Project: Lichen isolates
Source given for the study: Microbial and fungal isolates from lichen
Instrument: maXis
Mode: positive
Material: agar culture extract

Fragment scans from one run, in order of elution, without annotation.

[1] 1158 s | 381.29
(74.79 4)|(95.94 6)|(100.60 5)|(128.95 5)|(158.97 6)|(173.71 6)|(195.23 5)|(226.94 3)|(227.97 5)|(235.13 4)|(243.94 7)|(244.93 4)|(266.90 5)|(291.23 4)|(299.79 5)|(301.15 4)|(307.43 4)|(315.10 4)|(315.23 4)|(336.99 4)|(360.97 6)|(379.12 4)|(381.08 4)|(381.30 100)

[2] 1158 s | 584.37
(71.98 6)|(135.00 7)|(156.14 7)|(158.96 6)|(217.10 6)|(226.95 21)|(265.80 9)|(301.14 7)|(310.92 6)|(313.11 7)|(315.25 6)|(333.18 7)|(349.26 7)|(379.93 8)|(392.23 6)|(400.90 7)|(437.19 8)|(441.32 8)|(446.89 7)|(447.84 6)|(447.90 17)|(457.36 6)|(468.17 6)|(529.36 6)|(536.36 7)|(539.62 7)|(542.97 7)|(543.44 6)|(554.78 8)|(564.67 7)|(573.91 6)|(574.88 7)|(581.91 7)|(582.41 6)|(584.38 100)|(584.55 8)

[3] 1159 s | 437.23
(63.89 21)|(129.98 17)|(165.96 20)|(217.10 18)|(249.13 17)|(300.27 14)|(305.15 16)|(305.19 17)|(339.34 18)|(357.10 15)|(357.35 37)|(358.35 15)|(371.03 22)|(371.15 18)|(379.24 16)|(383.95 17)|(394.90 16)|(397.23 15)|(420.40 17)|(421.36 16)|(434.71 23)|(435.25 16)|(435.30 14)|(435.39 14)|(437.24 100)|(437.34 24)|(437.39 14)

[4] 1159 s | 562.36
(117.69 4)|(127.81 3)|(144.79 4)|(158.96 5)|(200.95 6)|(202.99 4)|(226.95 6)|(244.04 4)|(247.96 3)|(253.01 3)|(261.13 4)|(289.15 4)|(322.24 4)|(331.00 4)|(357.14 4)|(357.36 4)|(362.92 5)|(425.85 3)|(430.91 19)|(455.27 4)|(473.10 3)|(481.31 3)|(494.95 4)|(507.34 4)|(516.64 6)|(525.86 4)|(532.24 3)|(552.38 4)|(559.38 7)|(559.44 5)|(559.51 12)|(559.88 5)|(560.38 4)|(560.52 11)|(562.15 5)|(562.37 100)

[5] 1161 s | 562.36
(129.99 3)|(158.97 3)|(177.12 4)|(196.53 3)|(203.02 3)|(212.57 3)|(226.96 4)|(232.13 3)|(245.78 3)|(261.13 3)|(263.23 3)|(276.16 3)|(325.25 3)|(337.16 3)|(362.92 5)|(388.12 3)|(417.23 3)|(427.32 3)|(430.91 5)|(431.93 3)|(438.26 3)|(484.85 3)|(503.36 3)|(522.95 3)|(534.41 4)|(535.70 3)|(551.87 3)|(552.37 3)|(555.31 3)|(559.13 3)|(559.38 6)|(559.51 11)|(560.39 6)|(560.52 4)|(562.37 100)|(562.51 3)

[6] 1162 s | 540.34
(122.09 4)|(129.99 4)|(135.00 4)|(155.12 4)|(158.97 5)|(197.97 4)|(200.96 4)|(226.95 6)|(265.97 13)|(271.01 4)|(276.95 4)|(298.16 5)|(324.33 4)|(325.29 4)|(336.92 8)|(337.99 5)|(368.77 4)|(379.91 5)|(387.28 4)|(395.90 4)|(401.93 4)|(405.12 4)|(429.28 5)|(441.29 16)|(456.12 4)|(473.11 4)|(476.19 4)|(482.36 4)|(495.29 5)|(496.97 4)|(503.52 4)|(537.40 5)|(537.58 6)|(538.26 4)|(538.43 5)|(540.35 100)

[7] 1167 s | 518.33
(107.97 3)|(158.96 3)|(175.09 3)|(207.65 5)|(226.95 8)|(243.94 7)|(266.27 3)|(278.22 5)|(313.32 4)|(321.13 3)|(330.19 3)|(359.34 4)|(382.31 4)|(385.18 4)|(417.23 4)|(431.42 3)|(437.18 4)|(447.04 3)|(447.24 3)|(447.91 4)|(451.40 4)|(456.55 3)|(460.39 3)|(477.31 6)|(482.30 4)|(495.18 4)|(495.80 4)|(498.44 3)|(505.01 3)|(507.85 4)|(515.36 11)|(515.86 4)|(516.36 9)|(516.48 4)|(518.21 3)|(518.34 100)

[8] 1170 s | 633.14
(68.76 5)|(129.88 6)|(157.12 5)|(158.96 11)|(212.63 4)|(215.14 7)|(226.95 20)|(232.99 5)|(267.00 4)|(294.94 5)|(307.21 4)|(346.27 4)|(355.15 4)|(362.93 10)|(371.12 5)|(430.92 19)|(440.59 4)|(461.31 5)|(467.28 4)|(496.84 5)|(497.32 5)|(498.90 6)|(500.29 4)|(541.94 4)|(566.01 4)|(573.82 7)|(612.36 6)|(614.80 4)|(625.99 5)|(629.44 4)|(630.49 5)|(630.55 8)|(631.44 28)|(631.54 5)|(633.15 100)|(633.41 8)

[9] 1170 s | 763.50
(48.14 9)|(76.00 10)|(135.01 7)|(158.96 8)|(173.08 10)|(173.12 8)|(219.05 9)|(226.95 12)|(243.94 8)|(265.96 12)|(281.94 9)|(311.22 9)|(362.92 8)|(387.28 8)|(408.99 10)|(409.29 14)|(437.20 9)|(447.38 8)|(448.86 7)|(449.10 8)|(478.40 8)|(483.19 9)|(554.52 9)|(559.84 11)|(582.04 7)|(614.50 8)|(664.47 10)|(670.78 8)|(696.96 10)|(737.80 9)|(743.04 8)|(759.65 10)|(760.07 8)|(761.40 5)|(761.87 7)|(763.52 100)

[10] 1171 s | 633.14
(56.49 3)|(89.08 3)|(105.96 3)|(158.96 11)|(173.07 3)|(184.89 3)|(192.94 3)|(226.95 10)|(242.93 3)|(267.01 3)|(273.18 3)|(361.04 3)|(362.93 8)|(365.25 3)|(377.24 3)|(418.95 3)|(430.92 6)|(496.33 3)|(498.91 6)|(515.35 3)|(563.48 3)|(565.40 3)|(580.81 3)|(584.47 3)|(584.54 3)|(599.38 3)|(607.38 3)|(609.75 3)|(613.41 3)|(613.85 3)|(629.44 3)|(629.52 3)|(631.11 3)|(631.43 14)|(633.15 100)|(633.43 7)

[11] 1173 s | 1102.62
(87.88 6)|(226.95 10)|(265.97 6)|(333.27 5)|(362.94 7)|(369.16 6)|(414.64 7)|(420.88 6)|(441.32 6)|(517.26 8)|(519.92 6)|(533.37 6)|(538.26 5)|(640.95 6)|(657.60 6)|(659.60 6)|(698.56 7)|(716.48 6)|(716.53 6)|(759.71 6)|(760.44 7)|(884.45 6)|(889.27 5)|(988.89 6)|(992.02 8)|(1061.75 6)|(1067.62 7)|(1080.64 6)|(1081.66 9)|(1084.62 8)|(1085.63 14)|(1094.67 13)|(1095.67 7)|(1095.73 8)|(1099.65 8)|(1102.63 100)

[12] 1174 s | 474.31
(172.11 7)|(225.25 7)|(242.25 8)|(247.16 8)|(258.47 8)|(319.31 8)|(337.91 9)|(344.77 7)|(377.12 6)|(428.99 6)|(433.99 6)|(451.99 8)|(463.34 9)|(471.33 15)|(472.15 8)|(472.33 24)|(474.31 100)|(474.54 6)

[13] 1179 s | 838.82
(47.70 8)|(97.43 13)|(146.11 10)|(158.96 17)|(200.95 10)|(225.60 8)|(226.95 100)|(227.95 9)|(262.99 10)|(294.94 9)|(301.23 10)|(317.18 9)|(362.67 8)|(362.93 20)|(363.94 8)|(430.91 9)|(461.19 8)|(481.38 8)|(501.96 9)|(507.61 10)|(563.30 8)|(565.22 9)|(566.89 14)|(568.89 8)|(572.93 8)|(573.81 8)|(582.50 8)|(625.23 8)|(634.86 11)|(702.86 20)|(749.43 9)|(770.87 16)|(780.24 8)|(834.78 9)|(837.17 8)|(838.58 24)

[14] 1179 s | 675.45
(116.06 8)|(158.97 18)|(177.12 7)|(200.95 11)|(207.11 7)|(226.95 9)|(228.97 7)|(242.94 9)|(254.43 8)|(265.95 7)|(298.06 7)|(317.28 8)|(317.92 7)|(371.16 7)|(405.22 7)|(430.92 10)|(444.32 7)|(469.92 10)|(493.34 7)|(518.32 8)|(519.30 7)|(539.22 8)|(540.88 7)|(543.09 7)|(565.19 8)|(565.27 8)|(603.43 7)|(611.55 7)|(614.39 7)|(656.64 7)|(670.47 9)|(672.42 9)|(672.55 7)|(673.61 8)|(675.47 100)|(675.66 13)

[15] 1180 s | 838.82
(95.51 8)|(128.27 6)|(146.78 9)|(158.97 26)|(175.00 8)|(193.32 7)|(226.95 100)|(265.96 8)|(294.94 12)|(300.97 7)|(320.33 9)|(329.92 7)|(362.92 20)|(363.94 8)|(366.25 9)|(409.13 7)|(430.90 10)|(431.91 7)|(433.95 7)|(488.86 6)|(498.91 15)|(504.94 7)|(515.89 6)|(537.92 7)|(558.23 6)|(566.90 25)|(574.30 8)|(631.57 7)|(634.88 10)|(668.90 10)|(702.87 13)|(703.87 8)|(712.13 7)|(838.60 41)|(838.70 7)|(839.04 7)

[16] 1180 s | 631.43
(49.78 8)|(90.98 9)|(91.36 8)|(124.04 10)|(129.98 8)|(148.04 10)|(156.43 11)|(158.97 22)|(170.58 10)|(226.95 21)|(243.98 8)|(294.94 12)|(361.62 9)|(362.93 34)|(371.63 10)|(381.33 9)|(397.28 9)|(430.91 22)|(431.93 9)|(432.82 10)|(498.91 33)|(502.94 9)|(519.25 9)|(522.93 9)|(560.31 8)|(563.31 10)|(563.45 10)|(574.29 9)|(574.80 11)|(588.96 9)|(598.40 10)|(628.88 12)|(629.50 9)|(631.33 9)|(631.44 100)|(631.50 13)

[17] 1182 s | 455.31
(116.06 7)|(156.13 7)|(175.01 7)|(184.89 8)|(226.95 9)|(265.96 6)|(270.13 8)|(300.97 7)|(317.93 6)|(320.85 7)|(344.38 7)|(371.16 6)|(385.19 7)|(385.25 8)|(386.19 12)|(438.41 4)|(452.29 8)|(452.49 6)|(453.13 8)|(453.29 10)|(453.39 6)|(453.81 9)|(455.12 6)|(455.26 8)|(455.32 100)

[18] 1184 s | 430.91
(67.66 4)|(85.68 5)|(87.76 5)|(88.12 6)|(90.98 4)|(144.90 5)|(155.15 4)|(158.96 23)|(204.15 4)|(222.68 4)|(226.24 4)|(226.71 4)|(226.95 100)|(227.95 4)|(294.93 9)|(334.31 5)|(336.34 4)|(373.26 5)|(428.28 4)|(428.30 6)|(429.32 6)|(430.78 6)|(431.21 5)|(431.25 5)|(431.29 9)

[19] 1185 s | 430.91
(45.31 5)|(53.34 4)|(87.43 4)|(89.15 5)|(90.98 4)|(96.19 5)|(133.09 5)|(139.40 6)|(146.88 6)|(158.97 18)|(162.62 4)|(173.35 5)|(181.02 5)|(196.28 4)|(213.02 4)|(221.67 4)|(226.95 100)|(227.95 5)|(228.96 4)|(265.96 4)|(294.94 12)|(311.29 4)|(312.30 4)|(356.21 4)|(361.96 4)|(362.93 6)|(363.60 4)|(369.23 4)|(387.29 4)|(388.18 5)|(388.26 5)|(404.99 5)|(429.29 4)|(430.80 6)|(431.22 4)|(431.28 5)

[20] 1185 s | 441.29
(58.80 7)|(120.01 6)|(151.45 7)|(158.96 6)|(179.97 8)|(226.95 7)|(227.39 6)|(304.97 5)|(330.62 6)|(371.17 11)|(372.11 5)|(372.17 6)|(389.17 7)|(401.28 6)|(408.28 7)|(419.53 6)|(438.23 6)|(439.21 5)|(439.25 6)|(439.29 11)|(439.44 6)|(441.18 6)|(441.30 100)|(441.43 5)

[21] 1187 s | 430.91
(48.42 6)|(62.87 5)|(90.19 7)|(90.97 6)|(113.92 7)|(142.14 5)|(149.02 5)|(158.96 20)|(161.02 7)|(198.58 6)|(201.70 6)|(210.06 5)|(211.74 7)|(215.49 5)|(226.58 5)|(226.95 100)|(227.96 5)|(272.36 6)|(286.79 5)|(294.95 13)|(321.24 5)|(342.60 6)|(362.93 7)|(388.26 5)|(420.87 5)|(428.29 5)|(429.27 6)|(429.31 8)|(431.25 6)

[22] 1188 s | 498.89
(69.90 5)|(83.79 5)|(113.69 5)|(127.14 7)|(148.20 4)|(158.96 30)|(160.35 5)|(166.18 6)|(190.26 5)|(191.38 4)|(226.23 5)|(226.95 100)|(227.95 12)|(244.95 5)|(250.98 4)|(260.67 6)|(279.13 4)|(283.17 4)|(288.95 5)|(294.94 16)|(329.44 5)|(361.71 6)|(362.93 33)|(377.90 6)|(429.12 5)|(430.90 9)|(432.91 5)|(443.32 5)|(455.31 9)|(456.32 8)|(467.29 5)|(496.19 5)|(496.31 11)|(496.83 5)|(496.98 5)|(497.13 5)

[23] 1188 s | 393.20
(71.06 5)|(158.96 6)|(184.06 6)|(185.91 5)|(188.97 7)|(192.54 5)|(213.00 5)|(226.96 5)|(286.95 5)|(321.33 5)|(346.30 6)|(349.30 5)|(357.15 5)|(371.48 5)|(372.94 6)|(375.32 4)|(391.19 4)|(391.25 11)|(393.21 100)

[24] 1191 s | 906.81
(107.20 7)|(158.06 5)|(158.96 17)|(197.98 7)|(226.95 100)|(228.96 5)|(249.20 6)|(258.09 7)|(265.96 6)|(267.06 6)|(286.99 7)|(294.82 6)|(295.94 7)|(315.19 6)|(362.93 30)|(364.25 6)|(382.86 7)|(430.91 26)|(455.33 6)|(456.30 6)|(481.38 6)|(492.90 6)|(498.89 11)|(563.83 6)|(566.89 6)|(605.88 6)|(634.87 24)|(635.87 8)|(702.86 22)|(704.97 6)|(770.85 14)|(771.87 6)|(838.85 8)|(865.30 6)|(865.60 6)|(872.85 6)

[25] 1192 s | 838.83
(46.45 8)|(86.49 6)|(90.99 6)|(96.89 9)|(99.58 7)|(129.44 7)|(137.13 7)|(158.97 12)|(163.00 6)|(163.93 6)|(173.08 7)|(224.57 7)|(226.95 100)|(265.97 6)|(294.94 23)|(336.94 6)|(362.92 36)|(375.84 7)|(400.94 6)|(430.91 59)|(431.92 9)|(441.31 6)|(470.93 6)|(498.89 10)|(526.09 6)|(566.88 43)|(567.90 6)|(634.88 25)|(636.87 6)|(702.86 37)|(770.07 6)|(770.85 17)|(789.28 6)|(838.59 8)|(838.81 7)|(838.85 10)

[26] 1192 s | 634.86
(46.81 12)|(113.97 8)|(115.02 12)|(119.27 13)|(124.07 10)|(128.76 8)|(130.14 11)|(144.86 13)|(158.96 81)|(175.33 8)|(177.64 10)|(208.63 10)|(226.54 9)|(226.57 8)|(226.95 100)|(227.94 9)|(242.92 10)|(283.92 10)|(294.95 9)|(362.92 93)|(363.93 23)|(364.92 8)|(429.19 9)|(430.91 76)|(440.99 9)|(498.90 17)|(544.50 10)|(566.90 16)|(573.86 10)|(599.86 9)|(631.45 17)|(632.17 11)|(632.46 9)|(632.52 10)|(633.15 8)|(634.86 11)

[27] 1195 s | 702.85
(86.18 5)|(94.58 5)|(94.97 6)|(131.81 5)|(154.83 6)|(158.96 38)|(216.92 5)|(224.06 6)|(226.95 100)|(265.13 6)|(274.03 5)|(294.94 22)|(337.86 7)|(345.65 6)|(362.93 32)|(364.94 6)|(411.21 5)|(411.79 6)|(430.91 95)|(431.92 18)|(432.91 7)|(439.14 5)|(498.81 7)|(498.90 20)|(499.94 6)|(500.90 8)|(501.07 5)|(566.89 25)|(572.83 5)|(602.53 6)|(618.36 5)|(634.88 9)|(699.48 6)|(699.61 8)|(702.49 7)|(702.86 8)

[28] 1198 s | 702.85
(62.28 3)|(84.64 3)|(90.98 3)|(96.39 3)|(157.29 3)|(158.97 20)|(159.97 3)|(185.25 3)|(191.54 3)|(217.11 4)|(226.95 78)|(227.95 6)|(242.92 4)|(279.57 3)|(294.94 9)|(362.93 36)|(363.16 3)|(372.34 3)|(426.30 3)|(427.11 3)|(428.44 3)|(430.92 100)|(431.92 9)|(432.92 4)|(432.97 3)|(434.95 3)|(482.97 3)|(498.90 21)|(500.91 5)|(565.48 3)|(566.89 28)|(567.90 3)|(573.81 3)|(634.88 9)|(702.78 3)|(702.87 6)

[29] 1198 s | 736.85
(63.98 10)|(66.73 13)|(76.64 12)|(88.44 8)|(97.83 9)|(158.96 31)|(174.95 9)|(183.88 10)|(207.20 10)|(221.97 9)|(226.95 100)|(242.92 8)|(265.97 18)|(286.97 10)|(294.94 9)|(307.92 9)|(362.93 45)|(397.21 10)|(430.92 53)|(431.96 11)|(455.32 17)|(465.20 10)|(469.92 9)|(477.29 11)|(479.08 9)|(498.91 32)|(566.90 23)|(568.89 10)|(587.57 8)|(600.86 8)|(601.18 9)|(676.33 9)|(702.86 21)|(733.83 9)|(736.51 8)|(736.99 11)

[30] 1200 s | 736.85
(45.00 8)|(97.50 11)|(121.59 10)|(129.99 9)|(158.97 15)|(164.01 8)|(190.17 7)|(226.95 100)|(227.98 7)|(265.96 7)|(294.94 8)|(300.97 8)|(301.15 8)|(323.14 7)|(345.78 7)|(362.92 30)|(364.93 10)|(401.93 7)|(425.87 7)|(430.91 33)|(431.91 9)|(447.37 9)|(455.32 13)|(498.90 20)|(504.95 10)|(566.89 9)|(568.88 7)|(605.89 7)|(615.53 7)|(634.88 13)|(668.44 10)|(694.83 8)|(702.82 7)|(702.86 13)|(711.08 8)|(736.47 8)

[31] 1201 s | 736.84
(45.39 7)|(82.25 8)|(90.98 16)|(102.85 6)|(158.96 23)|(185.71 7)|(216.93 6)|(226.95 100)|(227.96 16)|(229.96 9)|(242.93 6)|(247.85 7)|(259.92 6)|(265.09 6)|(286.91 6)|(301.15 8)|(301.21 7)|(310.93 7)|(362.92 35)|(397.23 7)|(420.88 6)|(430.91 44)|(432.92 6)|(498.90 11)|(499.89 6)|(525.39 6)|(536.34 6)|(566.90 10)|(601.21 9)|(623.01 6)|(634.88 6)|(635.88 9)|(670.22 7)|(691.56 6)|(702.86 9)|(709.19 6)
